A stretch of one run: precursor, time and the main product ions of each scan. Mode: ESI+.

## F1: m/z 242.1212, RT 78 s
224.262 : 100
225.178 : 40
214.191 : 14
102.122 : 4
153.190 : 3

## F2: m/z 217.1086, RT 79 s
155.163 : 100
173.079 : 59
199.116 : 48
157.997 : 20
176.105 : 6
130.143 : 4
153.167 : 4
89.022 : 3

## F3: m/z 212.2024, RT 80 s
86.101 : 100
195.067 : 47
153.177 : 42
152.124 : 37
136.133 : 23
194.212 : 19
166.067 : 12
179.129 : 11
142.053 : 9
137.953 : 6
178.179 : 6
159.096 : 4

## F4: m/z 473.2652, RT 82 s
391.091 : 100
454.771 : 64
412.846 : 48
111.126 : 45
285.171 : 35
415.270 : 32
401.147 : 28
442.362 : 27
267.167 : 20
461.199 : 18
456.469 : 16
269.119 : 13
272.166 : 13
390.038 : 12

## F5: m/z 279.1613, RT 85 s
205.166 : 100
148.994 : 36
261.301 : 28
221.217 : 12
219.191 : 7
243.268 : 7
223.127 : 7
167.193 : 6
166.041 : 6
262.005 : 5
165.189 : 5
137.182 : 3
157.162 : 3
83.054 : 3

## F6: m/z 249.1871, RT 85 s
161.096 : 100
118.078 : 30
104.992 : 16
176.120 : 15
160.125 : 14
90.976 : 5
150.068 : 5
158.113 : 4
215.829 : 4
90.905 : 4
100.028 : 4

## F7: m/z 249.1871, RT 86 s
176.152 : 100
161.114 : 67
160.184 : 22
175.184 : 14
231.264 : 14
133.055 : 10
193.136 : 8
118.125 : 6
232.121 : 4
135.146 : 3
189.177 : 3
165.046 : 3
105.092 : 2
148.027 : 2

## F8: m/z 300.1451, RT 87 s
283.263 : 100
241.124 : 53
209.103 : 35
211.168 : 33
272.197 : 31
156.122 : 29
240.286 : 26
237.179 : 22
228.202 : 22
226.177 : 20
187.202 : 18
254.248 : 17
99.968 : 9
208.120 : 9

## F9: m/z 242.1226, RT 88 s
225.227 : 100
207.185 : 33
184.112 : 20
67.078 : 17
155.115 : 10
208.186 : 5
201.034 : 4
99.077 : 2

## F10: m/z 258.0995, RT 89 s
258.096 : 100
169.065 : 1
119.005 : 1
143.823 : 1

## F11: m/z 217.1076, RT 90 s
199.109 : 100
155.067 : 92
173.121 : 52
158.073 : 10
111.028 : 10
176.038 : 5
129.102 : 4

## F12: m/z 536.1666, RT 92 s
299.062 : 100
281.051 : 50
149.045 : 48
415.037 : 45
167.056 : 17
344.979 : 16
401.692 : 10
221.085 : 10
162.136 : 8
380.979 : 8
287.911 : 7
246.949 : 7
349.146 : 7
199.958 : 7

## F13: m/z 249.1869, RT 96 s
161.096 : 100
118.078 : 24
176.120 : 19
104.993 : 13
160.125 : 12
164.923 : 5
224.806 : 5
187.965 : 5
107.056 : 5
122.957 : 4

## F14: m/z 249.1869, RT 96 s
161.132 : 100
176.213 : 92
160.172 : 24
118.124 : 18
193.205 : 11
135.048 : 7
202.163 : 5
147.168 : 4
109.108 : 4
178.115 : 2
137.149 : 2

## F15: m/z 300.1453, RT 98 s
283.267 : 100
215.026 : 17
227.240 : 15
228.078 : 14
143.078 : 13
253.270 : 10
281.346 : 10
257.143 : 9
195.181 : 8
265.119 : 6
257.830 : 5
256.234 : 4
95.086 : 4
202.025 : 4

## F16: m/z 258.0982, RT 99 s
258.096 : 100
254.029 : 1
218.264 : 1
176.023 : 1
127.082 : 1

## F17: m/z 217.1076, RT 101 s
155.060 : 100
173.112 : 88
199.085 : 42
129.090 : 10
156.994 : 7
147.032 : 6
189.017 : 6
128.109 : 4
143.081 : 2

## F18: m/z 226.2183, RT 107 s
209.164 : 100
217.265 : 73
154.133 : 66
166.186 : 65
150.037 : 53
193.967 : 46
147.972 : 36
122.046 : 31
165.150 : 26
141.168 : 21
155.130 : 18
197.192 : 12
115.085 : 11
184.103 : 9

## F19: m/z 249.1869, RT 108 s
161.096 : 100
118.078 : 26
176.119 : 26
104.992 : 13
160.125 : 11
221.191 : 6
144.176 : 5
98.125 : 5
195.951 : 5
119.145 : 5
222.970 : 5

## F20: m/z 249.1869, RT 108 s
161.076 : 100
176.181 : 96
133.163 : 33
160.102 : 27
231.148 : 24
189.234 : 13
105.079 : 12
175.030 : 9
193.168 : 9
163.158 : 6
179.168 : 5
180.093 : 4
207.153 : 4
191.052 : 3

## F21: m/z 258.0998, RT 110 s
258.097 : 100
186.032 : 1
230.160 : 1
133.088 : 1

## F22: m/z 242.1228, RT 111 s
225.144 : 100
224.164 : 48
167.140 : 21
200.014 : 14
81.026 : 7
179.116 : 4

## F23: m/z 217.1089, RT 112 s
173.135 : 100
199.191 : 98
155.021 : 69
176.092 : 15
189.148 : 13
175.206 : 10
158.108 : 9
128.996 : 6
190.055 : 3

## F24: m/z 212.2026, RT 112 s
86.090 : 100
136.136 : 79
194.188 : 74
195.197 : 45
179.233 : 41
180.165 : 41
166.189 : 34
178.217 : 34
142.168 : 8
183.152 : 8
130.017 : 7

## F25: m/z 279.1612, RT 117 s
220.971 : 100
229.923 : 70
149.023 : 60
199.003 : 30
191.084 : 30
248.080 : 30
200.875 : 29
191.967 : 29
186.086 : 28
165.957 : 25

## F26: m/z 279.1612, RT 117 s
204.974 : 100
149.132 : 27
187.191 : 13
221.066 : 13
261.219 : 13
137.057 : 5
166.997 : 4
101.115 : 4
113.054 : 4
192.991 : 4
223.147 : 3
153.170 : 3
145.133 : 3
166.159 : 3

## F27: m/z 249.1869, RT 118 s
161.096 : 100
249.187 : 33
118.078 : 30
176.121 : 22
160.126 : 11
104.993 : 9
102.922 : 6
197.911 : 6
90.977 : 6
210.129 : 5
127.077 : 5
173.947 : 5
155.925 : 4

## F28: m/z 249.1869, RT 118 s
176.130 : 100
161.112 : 85
193.161 : 17
133.079 : 12
175.159 : 7
165.033 : 6
163.208 : 4
123.039 : 4
220.991 : 3
159.122 : 3
207.160 : 3

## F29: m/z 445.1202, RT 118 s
429.084 : 100
363.060 : 19
341.101 : 12
427.327 : 4
360.954 : 4
386.805 : 4
369.359 : 3
285.304 : 2
317.910 : 2

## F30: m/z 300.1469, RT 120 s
283.207 : 100
282.138 : 48
259.014 : 26
256.070 : 12
130.904 : 10
264.240 : 8
121.071 : 7
247.196 : 6
257.248 : 6
126.166 : 6
200.245 : 4
227.244 : 4
128.964 : 4

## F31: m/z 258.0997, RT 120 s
258.097 : 100
142.159 : 1
93.978 : 1
152.007 : 1
170.102 : 1

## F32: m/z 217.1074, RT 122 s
155.080 : 100
199.200 : 94
173.182 : 62
161.022 : 28
175.999 : 8
129.035 : 8
158.166 : 8
200.158 : 6
127.972 : 4

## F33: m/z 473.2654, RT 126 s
456.365 : 100
431.251 : 75
385.196 : 72
369.286 : 70
412.944 : 64
311.173 : 51
323.349 : 49
455.338 : 49
325.078 : 46
429.157 : 46
225.032 : 38
309.138 : 37
427.505 : 34
255.008 : 33

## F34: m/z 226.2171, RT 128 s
208.185 : 100
155.124 : 23
192.186 : 19
141.163 : 15
184.034 : 12
194.107 : 6
182.062 : 4

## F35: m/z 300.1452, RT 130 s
283.116 : 100
282.174 : 32
281.206 : 24
138.178 : 22
226.241 : 22
97.124 : 20
132.919 : 19
291.206 : 18
140.056 : 15
227.216 : 12
189.200 : 10
200.222 : 9
238.922 : 9
117.019 : 8

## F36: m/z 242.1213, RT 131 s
207.194 : 100
225.223 : 93
182.076 : 51
196.130 : 38
223.824 : 28
123.102 : 15
58.017 : 14
157.175 : 10
201.135 : 8
154.087 : 6
156.133 : 4

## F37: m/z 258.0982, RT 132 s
258.097 : 100
186.058 : 1
100.016 : 1
150.144 : 1
126.946 : 1

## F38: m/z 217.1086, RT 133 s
199.125 : 100
173.131 : 92
155.012 : 63
111.145 : 29
159.180 : 11
129.049 : 10
158.099 : 8
161.204 : 3
189.125 : 2
173.826 : 2
200.027 : 2

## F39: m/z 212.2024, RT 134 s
180.057 : 100
195.230 : 88
166.191 : 68
152.042 : 57
179.135 : 52
154.191 : 38
141.168 : 23
137.116 : 12
167.186 : 10

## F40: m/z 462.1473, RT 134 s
445.220 : 100
444.258 : 20
443.383 : 11
390.107 : 6
452.969 : 5
402.159 : 5
401.252 : 5
426.114 : 4
416.330 : 4
351.215 : 3
375.158 : 3
298.957 : 3
446.963 : 3
344.693 : 3

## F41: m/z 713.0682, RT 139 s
695.428 : 100
696.103 : 44
651.669 : 43
694.313 : 33
555.815 : 20
654.182 : 19
484.526 : 18
362.236 : 15
342.928 : 15
511.089 : 14
396.769 : 14
477.268 : 12
681.345 : 10
566.444 : 10

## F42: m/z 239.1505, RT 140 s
133.035 : 100
89.042 : 46
177.094 : 33
221.127 : 30
195.135 : 12
150.978 : 8
203.179 : 6
123.080 : 3
196.135 : 2

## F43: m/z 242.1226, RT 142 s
225.264 : 100
224.276 : 87
214.243 : 13
196.189 : 11
182.042 : 7
179.068 : 6
99.009 : 5
164.190 : 5
148.122 : 5
167.104 : 5
112.066 : 4
222.146 : 4
166.143 : 4
139.170 : 3

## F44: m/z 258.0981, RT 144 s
240.146 : 100
241.168 : 65
104.123 : 35
197.036 : 25
215.187 : 15
173.095 : 12
207.048 : 12
130.052 : 8
200.916 : 7
157.185 : 2

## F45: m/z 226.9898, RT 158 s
144.940 : 100
209.183 : 29
159.013 : 15
63.081 : 12
169.184 : 10
208.206 : 9
155.184 : 5
194.139 : 4
185.096 : 4
156.164 : 4
181.899 : 4
101.085 : 4
210.041 : 4
73.051 : 3

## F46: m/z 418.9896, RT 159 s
186.996 : 100
104.992 : 66
172.980 : 21
254.983 : 13
269.000 : 11
128.954 : 5
90.977 : 4
324.048 : 2

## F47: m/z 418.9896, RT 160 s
268.967 : 100
254.924 : 77
336.994 : 10
351.001 : 6
401.271 : 4
267.801 : 4
187.086 : 3

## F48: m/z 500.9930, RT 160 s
186.995 : 100
104.992 : 36
268.999 : 30
172.980 : 16
254.983 : 15
128.953 : 8

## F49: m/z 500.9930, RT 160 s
419.029 : 100
433.015 : 61
351.098 : 10
337.019 : 8
269.087 : 7
417.823 : 5
375.124 : 4
431.996 : 4
483.384 : 3
457.146 : 3

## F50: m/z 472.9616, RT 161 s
186.996 : 100
254.983 : 83
172.980 : 75
104.992 : 46
240.967 : 43
268.997 : 22
226.991 : 11
90.977 : 9
128.955 : 7
257.828 : 4
206.758 : 4
144.826 : 4
206.832 : 4
379.839 : 4

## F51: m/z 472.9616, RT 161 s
404.937 : 100
390.948 : 43
323.018 : 14
337.088 : 10
402.960 : 6
241.103 : 5
255.041 : 4
308.907 : 4
429.049 : 3

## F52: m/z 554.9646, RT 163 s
486.997 : 100
404.898 : 79
472.974 : 71
419.034 : 54
510.946 : 12
390.944 : 10
485.848 : 9
496.995 : 8
537.210 : 7
255.022 : 7
459.144 : 6
402.365 : 5
351.214 : 3
179.100 : 3

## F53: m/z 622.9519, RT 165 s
472.998 : 100
579.059 : 98
487.054 : 83
555.149 : 38
605.507 : 34
565.070 : 34
541.092 : 32
459.078 : 31
606.420 : 13
537.069 : 12
594.221 : 10
471.969 : 10
604.465 : 10
485.744 : 10

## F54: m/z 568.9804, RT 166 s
501.115 : 100
487.007 : 91
419.082 : 49
405.021 : 21
433.037 : 19
525.161 : 18
499.713 : 13
417.395 : 10
418.384 : 9
443.041 : 8
559.626 : 7
473.175 : 6
267.164 : 5
547.052 : 4

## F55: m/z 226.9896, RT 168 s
144.963 : 100
209.156 : 23
63.012 : 21
158.991 : 11
181.166 : 10
208.203 : 9
191.159 : 9
155.203 : 5
194.179 : 5
130.974 : 4
137.124 : 3
129.061 : 3
140.112 : 3
85.066 : 3

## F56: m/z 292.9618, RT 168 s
128.906 : 100
275.265 : 18
237.167 : 13
274.230 : 4
149.084 : 4
150.948 : 2
232.264 : 2
218.093 : 2

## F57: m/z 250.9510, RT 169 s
128.981 : 100
175.118 : 20
117.051 : 18
233.225 : 13
59.006 : 7
173.016 : 6
162.100 : 5
193.143 : 5
119.041 : 5
190.136 : 5
181.208 : 3
121.162 : 3
223.181 : 3
191.056 : 3

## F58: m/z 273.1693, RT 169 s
255.215 : 100
217.220 : 40
243.252 : 34
168.045 : 29
100.120 : 26
109.107 : 26
201.221 : 22
256.234 : 21
212.231 : 17
102.015 : 17
123.075 : 15
246.199 : 15
227.182 : 14
205.115 : 12

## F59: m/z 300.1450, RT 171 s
283.239 : 100
198.209 : 69
267.300 : 17
228.088 : 11
241.178 : 11
257.202 : 10
244.279 : 10
223.222 : 9
264.245 : 8
229.239 : 8
285.298 : 7
219.021 : 7
232.137 : 5
217.228 : 5

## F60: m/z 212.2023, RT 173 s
86.039 : 100
195.209 : 99
194.201 : 93
179.977 : 50
179.163 : 42
136.153 : 23
127.171 : 22
114.034 : 18
134.136 : 16
155.961 : 13
130.105 : 13
153.043 : 12
103.106 : 11
128.925 : 9

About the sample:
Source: Homo sapiens
Mass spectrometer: LTQ Orbitrap Velos
Preparation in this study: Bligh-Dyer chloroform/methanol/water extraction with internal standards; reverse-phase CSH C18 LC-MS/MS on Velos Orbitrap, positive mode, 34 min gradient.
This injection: time: 48 h; material: cells; strain: HEK293T
Data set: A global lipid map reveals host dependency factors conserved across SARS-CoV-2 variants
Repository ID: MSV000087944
